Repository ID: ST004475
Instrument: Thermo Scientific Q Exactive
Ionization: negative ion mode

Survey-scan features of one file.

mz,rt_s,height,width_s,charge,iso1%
103.025,265,9.7e4,37,-,-
333.156,265,8.8e4,15,-,-
219.087,265,7.1e4,18,-,-
335.171,265,6.8e4,15,-,-
261.134,265,5.7e4,14,-,-
133.992,265,4.6e4,15,-,-
421.244,265,4.6e4,9,-,-
153.031,265,4.4e4,30,-,-
225.113,265,4.1e4,18,-,-
152.919,265,4.0e4,6,-,-
109.030,265,3.8e4,29,-,-
393.213,265,3.8e4,14,-,-
118.005,265,3.7e4,89,-,-
212.031,265,3.6e4,10,-,-
165.067,265,3.6e4,18,-,-
287.150,265,3.3e4,18,-,-
120.976,265,3.3e4,14,-,-
161.884,265,3.2e4,17,-,-
289.166,265,3.2e4,5,-,-
155.035,265,3.1e4,12,-,-
213.113,265,2.9e4,101,-,-
138.988,265,2.8e5,22,-,-
97.066,265,2.1e5,17,-,-
123.057,265,1.3e5,123,-,-
217.108,265,1.2e5,11,-,-
161.082,265,1.1e5,45,-,-
187.003,265,1.0e5,9,-,-
459.327,265,9.9e4,15,1,39
163.024,265,9.0e4,9,-,-
165.030,265,8.9e4,12,-,-
289.129,265,8.7e4,18,-,-
150.921,265,7.0e4,8,-,-
198.954,265,6.8e4,12,-,-
164.984,265,6.4e4,92,-,-
361.187,265,5.9e4,9,-,-
201.049,265,5.8e4,11,-,-
303.145,265,5.7e4,33,-,-
85.004,265,5.2e4,25,-,-
153.092,265,5.0e4,6,-,-
169.051,265,4.5e4,85,-,-
